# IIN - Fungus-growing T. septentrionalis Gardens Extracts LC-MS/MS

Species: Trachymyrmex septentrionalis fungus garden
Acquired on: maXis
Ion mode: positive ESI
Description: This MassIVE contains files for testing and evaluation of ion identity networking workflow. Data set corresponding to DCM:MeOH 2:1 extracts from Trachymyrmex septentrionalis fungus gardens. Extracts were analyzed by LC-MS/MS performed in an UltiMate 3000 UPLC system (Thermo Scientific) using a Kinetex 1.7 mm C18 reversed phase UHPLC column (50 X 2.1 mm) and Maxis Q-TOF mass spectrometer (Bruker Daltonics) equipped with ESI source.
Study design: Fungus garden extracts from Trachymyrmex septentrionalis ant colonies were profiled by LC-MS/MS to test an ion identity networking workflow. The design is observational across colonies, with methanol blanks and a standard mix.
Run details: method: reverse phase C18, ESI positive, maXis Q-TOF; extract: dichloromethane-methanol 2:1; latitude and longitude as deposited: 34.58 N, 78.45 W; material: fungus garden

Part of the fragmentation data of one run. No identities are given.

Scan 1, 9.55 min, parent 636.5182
>60%:
264.123
25-60%:
190.124; 192.140; 236.126; 262.103
5-25%:
163.111; 165.130; 218.117; 220.094; 246.115; 265.133; 327.077; 453.218; 579.356

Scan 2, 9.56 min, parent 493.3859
>60%:
381.260; 493.387
5-25%:
127.055; 157.012; 269.137; 382.262; 383.266; 491.319
<5%:
149.074; 223.130; 256.260; 257.260; 270.141; 381.122

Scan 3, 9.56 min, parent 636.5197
>60%:
264.124
25-60%:
192.138
5-25%:
150.090; 163.111; 190.123; 218.116; 236.129; 262.108; 265.126; 282.131; 327.076; 453.225; 454.220; 579.365

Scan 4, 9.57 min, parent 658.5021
>60%:
658.501
5-25%:
434.253; 546.377; 547.375
<5%:
215.046; 225.078; 237.130; 288.101; 290.179; 432.249; 544.355; 548.389; 563.506; 656.492

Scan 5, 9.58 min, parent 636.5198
>60%:
264.122
25-60%:
192.138; 327.074
5-25%:
150.095; 163.116; 165.124; 190.121; 218.117; 236.126; 265.123; 453.222; 454.220; 579.350; 580.358

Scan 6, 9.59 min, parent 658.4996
>60%:
658.501
25-60%:
546.379
5-25%:
547.387
<5%:
133.099; 185.140; 282.280; 288.134; 416.246; 434.247; 435.218; 435.260; 506.345; 544.375; 656.479

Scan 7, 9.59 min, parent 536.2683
>60%:
295.209
25-60%:
211.150; 252.271; 282.283; 296.206; 369.289
5-25%:
149.086; 195.133; 243.204; 291.804; 297.204; 318.790; 408.782; 453.779

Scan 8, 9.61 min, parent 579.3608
>60%:
327.079
25-60%:
225.084; 328.084; 453.215; 577.434; 579.362
5-25%:
135.122; 191.145; 251.055; 253.172; 362.267; 517.400; 539.328; 562.476

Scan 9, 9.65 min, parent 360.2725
>60%:
360.272
<5%:
109.008; 120.081; 131.977; 136.022; 149.026; 149.057; 150.032; 162.046; 194.124; 205.045; 207.040; 316.192

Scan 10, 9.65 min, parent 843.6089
>60%:
843.613
5-25%:
111.081; 145.082; 239.979; 242.914; 305.150; 310.100; 344.186; 394.177; 412.182; 617.513; 649.465; 783.571; 784.654

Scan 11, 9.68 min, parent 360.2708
>60%:
360.276
5-25%:
99.969; 161.132; 315.287
<5%:
187.069; 257.222

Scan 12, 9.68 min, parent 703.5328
>60%:
177.089; 265.178
25-60%:
337.238
5-25%:
184.069; 193.117; 266.184; 291.267; 308.292; 338.234; 436.281; 474.351; 509.526; 594.402; 701.426

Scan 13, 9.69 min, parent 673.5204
>60%:
177.089
25-60%:
193.120; 337.234
5-25%:
178.093; 194.125; 265.177; 266.179; 338.241; 425.322; 497.382
<5%:
137.133; 209.151; 535.467; 575.499

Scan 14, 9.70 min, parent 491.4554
>60%:
284.290; 366.367
25-60%:
285.299
5-25%:
97.013; 98.989; 186.186; 284.328; 285.273; 286.298; 307.796; 336.799; 367.350; 367.383; 489.398

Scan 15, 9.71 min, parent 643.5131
>60%:
177.087
25-60%:
193.119; 337.233
5-25%:
178.092; 194.128; 338.235; 497.379; 498.386
<5%:
179.099; 209.151; 249.151; 353.265; 409.294; 617.403

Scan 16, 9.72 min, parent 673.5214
>60%:
177.087
25-60%:
193.118; 265.174; 337.233; 575.511
5-25%:
95.082; 109.106; 123.116; 299.252; 337.269; 497.379; 576.512; 577.520; 578.528

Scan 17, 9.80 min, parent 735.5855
>60%:
391.260
25-60%:
279.134
5-25%:
163.111; 391.393; 392.263; 409.277; 521.400; 522.408; 623.457; 624.463; 651.516; 732.423; 735.591
<5%:
219.181

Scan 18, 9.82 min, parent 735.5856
>60%:
391.259
5-25%:
163.111; 164.111; 279.147; 363.265; 392.260; 409.274; 410.271; 494.396; 521.393; 623.466; 651.526; 652.543; 735.583

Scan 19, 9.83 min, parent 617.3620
>60%:
219.175
5-25%:
178.092; 203.148; 220.175; 333.112; 333.186; 338.119; 351.127; 352.130; 397.009; 415.971; 449.752; 539.999; 569.285

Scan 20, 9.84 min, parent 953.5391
>60%:
563.223
25-60%:
619.295; 620.289; 675.345; 731.415; 732.422
5-25%:
149.061; 163.118; 205.120; 207.136; 471.233; 564.223; 676.345; 677.356

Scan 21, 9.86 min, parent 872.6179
>60%:
872.620
5-25%:
156.072; 225.047; 290.180; 298.145; 327.100; 374.194; 411.298; 420.202; 583.375; 698.442; 700.478; 812.595; 870.595

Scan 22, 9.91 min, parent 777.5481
>60%:
777.551
25-60%:
775.528
5-25%:
103.055; 123.080; 211.094; 219.064; 249.068; 266.068; 267.086; 304.157; 356.072; 367.318; 391.263; 663.405

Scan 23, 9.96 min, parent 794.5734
>60%:
794.578
5-25%:
524.322; 525.328; 552.349
<5%:
124.088; 126.057; 138.054; 144.069; 204.086; 226.069; 553.358; 790.574; 791.571; 792.572

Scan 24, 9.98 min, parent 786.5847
>60%:
786.587
5-25%:
184.073; 548.395; 674.467; 784.560
<5%:
133.067; 253.129; 275.203; 299.105; 672.459; 675.463; 678.440; 783.537; 784.122

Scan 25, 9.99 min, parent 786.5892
>60%:
786.586
25-60%:
784.576
5-25%:
184.072; 196.016; 549.444; 550.460; 562.320; 674.468
<5%:
184.099; 319.211; 506.305; 622.048; 675.709; 729.661

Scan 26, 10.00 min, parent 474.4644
>60%:
167.994
25-60%:
147.117; 474.471
5-25%:
109.012; 109.106; 125.085; 133.979; 149.131; 174.979; 189.161; 340.922; 391.396; 457.209; 472.367

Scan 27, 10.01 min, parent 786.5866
>60%:
786.581
5-25%:
184.072; 672.440; 674.458; 675.466; 676.438; 784.562
<5%:
124.997; 258.139; 359.377; 549.459; 560.315; 563.218; 672.497

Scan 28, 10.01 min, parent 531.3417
>60%:
404.242; 432.238
25-60%:
167.994
5-25%:
114.084; 167.967; 181.207; 316.800; 334.801; 405.238; 405.282; 432.284; 433.244; 528.462; 529.364

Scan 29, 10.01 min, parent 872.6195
>60%:
593.281; 872.622
25-60%:
533.253; 592.267; 594.284; 870.607
5-25%:
97.103; 133.077; 362.156; 534.252; 591.141; 595.275; 869.660; 869.692

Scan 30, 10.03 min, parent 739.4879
>60%:
739.486
5-25%:
575.503; 737.523
<5%:
109.068; 120.970; 163.143; 181.045; 188.978; 229.157; 263.128; 391.259; 392.260; 395.262; 597.495

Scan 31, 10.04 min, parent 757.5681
>60%:
757.567
5-25%:
324.913; 431.251; 432.233; 515.372; 516.376; 645.437; 646.441; 754.551
<5%:
245.900; 265.239; 433.190; 483.281; 755.513

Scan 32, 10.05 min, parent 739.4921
>60%:
739.492
25-60%:
391.256
5-25%:
123.130; 154.049; 162.976; 182.123; 262.259; 279.135; 392.266; 409.260; 446.083; 522.397; 577.512; 681.395

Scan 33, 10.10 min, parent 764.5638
>60%:
764.560
5-25%:
135.107; 150.088; 189.165; 192.980; 218.152; 228.998; 291.131; 336.139; 367.251; 508.321; 522.335; 622.048; 762.582

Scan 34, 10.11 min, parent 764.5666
>60%:
764.570
5-25%:
110.042; 184.072; 367.250; 455.156; 508.335
<5%:
126.060; 271.107; 290.124; 424.268; 424.519; 468.392; 522.324; 705.398

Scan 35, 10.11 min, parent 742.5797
>60%:
170.082
25-60%:
128.071
5-25%:
126.055; 161.128; 172.083; 188.094; 188.980; 189.096; 271.116; 557.281; 655.221; 683.415; 684.421; 739.509

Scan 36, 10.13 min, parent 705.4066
>60%:
705.408
5-25%:
703.520
<5%:
98.986; 191.145; 261.180; 271.123; 279.192; 280.151; 295.223; 393.224; 549.454; 589.494; 645.520; 703.440

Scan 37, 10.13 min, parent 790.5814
>60%:
790.581
5-25%:
576.404; 577.385; 622.025; 678.456; 786.550; 786.593; 787.561; 787.593; 788.600
<5%:
465.242; 549.383; 586.448; 674.407

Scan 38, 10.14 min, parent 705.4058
>60%:
705.407
5-25%:
703.508
<5%:
165.095; 177.103; 182.028; 184.105; 191.152; 215.048; 289.189; 589.395; 594.388; 620.098; 646.481; 703.565

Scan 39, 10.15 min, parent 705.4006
>60%:
705.407
<5%:
101.075; 107.129; 162.120; 165.165; 181.083; 259.199; 261.183; 325.039; 325.211; 547.402; 592.465; 604.543; 703.514

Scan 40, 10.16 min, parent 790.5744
>60%:
790.577
5-25%:
128.075; 137.131; 184.063; 205.083; 215.061; 405.081; 674.439; 678.468; 732.647; 786.483; 787.530; 787.588; 788.582

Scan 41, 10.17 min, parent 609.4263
>60%:
609.426
25-60%:
355.071
5-25%:
149.034; 223.063; 239.091; 248.208; 267.012; 299.067; 356.067; 357.067; 400.986; 401.946; 476.969; 489.054

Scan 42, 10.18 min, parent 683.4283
>60%:
120.965; 431.137; 453.214; 479.234; 557.282; 605.367
25-60%:
95.093; 207.211; 327.089; 353.095; 579.361; 579.403; 580.360; 681.294

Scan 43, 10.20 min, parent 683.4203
>60%:
453.218; 683.421
25-60%:
353.093; 479.236; 509.465; 557.273; 579.360; 605.366
5-25%:
205.194; 431.138; 563.516; 629.405; 681.249; 681.279

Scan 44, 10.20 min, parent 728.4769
>60%:
683.424; 684.418
25-60%:
453.214; 726.525
5-25%:
327.083; 335.217; 353.094; 355.054; 431.144; 557.269; 579.361; 605.358; 606.370; 685.406

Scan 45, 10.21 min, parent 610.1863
>60%:
355.068
25-60%:
175.014; 221.082; 239.094; 266.998; 281.049; 285.009; 286.007; 299.061; 356.069; 400.982
5-25%:
147.062; 267.995; 418.990

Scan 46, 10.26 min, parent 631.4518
>60%:
563.463
25-60%:
564.467; 589.441; 622.034
5-25%:
196.074; 215.010; 265.197; 288.316; 344.254; 371.188; 394.403; 449.319; 544.500; 629.111

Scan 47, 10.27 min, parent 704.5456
>60%:
286.144; 322.165; 350.160
25-60%:
190.121; 245.121; 304.157; 434.291; 462.281; 704.542
5-25%:
276.157; 287.149; 305.160; 435.295; 574.413

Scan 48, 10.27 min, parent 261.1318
>60%:
117.962; 195.873; 228.888
25-60%:
149.128

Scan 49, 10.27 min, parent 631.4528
>60%:
563.462
25-60%:
564.466
5-25%:
111.092; 287.196; 308.079; 321.237; 449.274; 563.396; 565.471; 589.432; 622.029
<5%:
450.284; 476.001; 629.586

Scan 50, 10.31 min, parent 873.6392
>60%:
873.638
5-25%:
179.149; 309.244; 493.362; 533.266; 567.302; 592.262; 593.270; 627.444; 871.578; 871.638
<5%:
169.082; 307.262; 498.330

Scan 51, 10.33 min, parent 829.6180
>60%:
829.620
5-25%:
183.017; 203.073; 213.043; 231.016; 251.126; 260.100; 462.399; 519.166; 615.554; 664.380; 712.328; 797.536; 827.550

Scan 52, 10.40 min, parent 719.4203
>60%:
551.345; 719.429
25-60%:
495.281; 607.401
5-25%:
97.098; 135.112; 228.022; 439.211; 495.239; 496.275; 552.351; 608.404; 663.467; 717.485

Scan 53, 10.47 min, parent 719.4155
>60%:
719.421
5-25%:
115.962; 249.080; 390.999; 461.221; 495.278; 551.330; 589.500; 607.373; 715.397; 716.488; 716.644; 717.378; 717.429

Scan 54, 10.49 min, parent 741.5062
>60%:
741.499
5-25%:
407.311; 698.446
<5%:
109.100; 197.009; 248.044; 269.090; 292.204; 408.313; 594.405; 597.478; 619.387; 675.654; 685.528

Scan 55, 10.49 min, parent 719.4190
>60%:
437.193; 461.212; 495.253; 717.423; 717.560
25-60%:
142.943; 176.062; 336.211; 388.320; 440.991; 551.312; 608.398; 621.456; 661.490

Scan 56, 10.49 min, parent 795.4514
>60%:
795.453
5-25%:
97.071; 159.107; 168.997; 176.976; 381.254; 519.042; 528.389; 551.348; 589.521; 627.483; 663.467; 672.070; 793.491

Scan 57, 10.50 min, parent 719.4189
>60%:
719.417
5-25%:
194.127; 439.202; 462.200; 495.269; 591.278; 607.386; 716.649; 717.429; 717.535; 717.640
<5%:
259.237; 679.565; 700.626

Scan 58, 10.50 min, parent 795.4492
>60%:
795.454
5-25%:
129.091; 184.077; 192.003; 198.970; 223.055; 255.084; 429.237; 734.655; 791.942; 793.492
<5%:
546.132; 559.524; 630.582

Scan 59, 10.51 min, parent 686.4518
>60%:
686.443
5-25%:
95.089; 109.104; 120.968; 137.129; 164.009; 407.316; 523.470; 524.473; 525.487; 545.443; 546.449; 563.495; 643.438

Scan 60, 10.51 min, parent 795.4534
>60%:
795.448
5-25%:
95.082; 184.984; 192.000; 257.225; 506.952; 537.252; 551.332; 734.486
<5%:
237.082; 445.338; 663.454; 792.022; 793.514

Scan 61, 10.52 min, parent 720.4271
>60%:
720.420
25-60%:
717.451
5-25%:
149.128; 158.986; 237.116; 437.199; 461.201; 607.390; 650.307; 664.458; 717.601; 718.441; 718.512; 718.562

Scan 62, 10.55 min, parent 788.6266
>60%:
720.631; 785.564; 786.573
25-60%:
721.632; 785.501
5-25%:
123.035; 198.950; 214.174; 336.981; 521.310; 722.649; 738.997; 786.014; 786.497

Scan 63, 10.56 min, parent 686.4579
>60%:
115.968; 120.971; 163.978; 164.011; 176.992; 407.277; 545.442
25-60%:
111.119; 129.986; 144.090; 319.225; 320.215; 531.423; 683.505

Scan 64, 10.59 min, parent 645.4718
>60%:
577.471
25-60%:
578.480
5-25%:
225.089; 301.200; 327.072; 579.478
<5%:
108.084; 164.042; 287.100; 287.183; 359.206; 489.426; 530.515; 643.493

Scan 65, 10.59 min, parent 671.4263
>60%:
105.073; 169.021; 234.040; 237.225; 368.833; 603.497; 669.433; 669.923
25-60%:
137.966; 201.158; 501.308; 544.384; 575.510; 604.538

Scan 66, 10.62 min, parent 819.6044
>60%:
819.601
5-25%:
129.984; 146.987; 192.015; 272.200; 305.252; 319.032; 321.193; 655.479; 785.516; 815.557; 816.103; 817.563; 817.635

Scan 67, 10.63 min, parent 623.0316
>60%:
540.007; 623.034
25-60%:
558.012
5-25%:
175.022; 232.927; 245.942; 309.947; 331.946; 394.969; 395.976; 415.972; 455.983; 475.991; 477.975

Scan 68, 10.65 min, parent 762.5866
>60%:
762.586
25-60%:
195.001; 392.281; 494.364; 606.468; 650.461
5-25%:
131.098; 235.146; 326.972; 367.247; 448.347; 505.385; 650.422; 759.460

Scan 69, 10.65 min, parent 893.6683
>60%:
893.665
5-25%:
158.958; 226.957; 228.894; 268.814; 284.283; 288.899; 455.245; 539.245; 540.235; 541.267; 591.318; 646.239; 687.808

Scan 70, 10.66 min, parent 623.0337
>60%:
540.002; 623.030
25-60%:
393.968; 413.971; 477.988; 558.015
5-25%:
149.943; 161.966; 206.972; 430.993; 455.982; 478.992; 519.985; 620.369

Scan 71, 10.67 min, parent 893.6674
>60%:
893.666
5-25%:
226.117; 285.267; 336.997; 371.120; 387.313; 391.766; 413.229; 539.157; 539.243; 541.247; 570.240; 616.242; 873.335

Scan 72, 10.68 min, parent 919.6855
>60%:
919.687
5-25%:
151.987; 228.093; 235.162; 307.231; 309.284; 402.192; 415.167; 505.289; 917.591
<5%:
174.115; 575.417; 782.343; 902.733

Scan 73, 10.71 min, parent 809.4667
>60%:
809.465
5-25%:
109.103; 125.001; 146.983; 247.063; 254.983; 266.077; 295.085; 355.950; 523.488; 528.019; 558.405; 577.486; 807.621

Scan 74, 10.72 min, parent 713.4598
>60%:
577.483
25-60%:
711.586
5-25%:
168.175; 261.128; 280.265; 299.232; 299.264; 471.183; 524.475; 578.495; 655.626; 671.418; 710.474; 710.739

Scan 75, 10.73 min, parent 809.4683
>60%:
809.469
5-25%:
147.088; 155.107; 202.126; 223.040; 295.059; 396.201; 439.014; 706.435; 806.644; 807.620
<5%:
291.175; 439.230; 737.545

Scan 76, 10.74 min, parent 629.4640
>60%:
629.470
25-60%:
490.313
5-25%:
132.084; 277.162; 294.080; 349.177; 356.068; 362.093; 379.183; 489.287; 489.331; 585.380; 627.467; 627.821

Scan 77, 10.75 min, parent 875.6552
>60%:
875.656
5-25%:
593.278; 594.284
<5%:
217.105; 438.192; 533.261; 534.245; 535.259; 557.459; 592.261; 871.575; 872.183; 872.595; 873.599

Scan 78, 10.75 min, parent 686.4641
>60%:
164.009; 523.470
25-60%:
120.964; 133.084; 509.464; 524.485; 546.455; 643.413
5-25%:
110.090; 137.094; 195.002; 255.147; 489.297; 577.408

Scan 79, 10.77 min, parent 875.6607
>60%:
593.284; 594.278
25-60%:
154.991; 533.213; 533.282; 534.249; 592.245; 593.247; 595.269; 596.961; 871.552; 872.571; 873.555; 873.606

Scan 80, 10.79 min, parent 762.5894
>60%:
762.587
25-60%:
650.457
5-25%:
262.151; 359.031; 362.199; 408.207; 492.334; 538.353; 539.336; 604.462; 605.465; 651.469; 691.641; 759.481

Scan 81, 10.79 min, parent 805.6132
>60%:
805.614
5-25%:
683.423; 802.536
<5%:
136.077; 181.079; 184.074; 227.126; 295.196; 434.981; 496.197; 523.482; 720.645; 771.482; 803.598

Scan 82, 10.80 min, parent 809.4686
>60%:
809.464
5-25%:
805.632; 806.622
<5%:
147.966; 184.980; 198.974; 205.010; 233.136; 309.236; 441.389; 740.993; 747.481; 805.590; 807.632

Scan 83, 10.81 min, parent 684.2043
>60%:
239.093; 341.015; 355.064; 359.024; 429.084
25-60%:
164.006; 207.031; 221.083; 225.044; 281.054; 343.034; 361.028; 524.471; 545.450

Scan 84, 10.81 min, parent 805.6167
>60%:
805.617
5-25%:
133.099; 253.094; 351.216; 401.347; 408.242; 457.152; 577.491; 637.333; 672.433; 787.498; 789.055; 802.592; 803.232

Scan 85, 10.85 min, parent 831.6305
>60%:
831.630
<5%:
149.044; 281.056; 285.101; 299.062; 355.065; 356.081; 359.030; 674.981; 683.420; 764.684; 787.474; 828.137; 829.620

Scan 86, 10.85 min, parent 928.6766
>60%:
928.687
5-25%:
119.090; 217.111; 306.866; 362.160; 387.154; 387.275; 560.245; 701.508; 813.621; 850.022; 871.686; 903.613; 925.993

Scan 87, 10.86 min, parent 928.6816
>60%:
928.685
5-25%:
226.155; 246.134; 305.128; 340.113; 362.158; 464.275; 521.047; 584.382; 760.462; 777.405; 793.496; 816.546; 926.629

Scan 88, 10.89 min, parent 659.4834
>60%:
591.494
25-60%:
592.499
5-25%:
136.061; 289.198; 291.092; 313.035; 315.229; 317.093; 361.299; 371.160; 591.560; 591.811; 615.017; 657.972

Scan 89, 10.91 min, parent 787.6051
>60%:
787.605
<5%:
121.098; 125.020; 133.978; 216.926; 396.247; 405.297; 478.129; 784.157; 785.143; 785.510; 785.598; 785.998; 786.044

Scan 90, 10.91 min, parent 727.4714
>60%:
591.497
25-60%:
592.497
5-25%:
117.015; 156.989; 228.106; 321.260; 337.170; 373.197; 593.501; 685.435; 686.445; 687.452; 706.464; 727.461

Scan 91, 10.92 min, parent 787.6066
>60%:
787.603
5-25%:
785.512
<5%:
123.096; 165.091; 205.198; 217.045; 222.980; 233.181; 309.280; 370.149; 551.324; 762.561; 779.573; 785.631
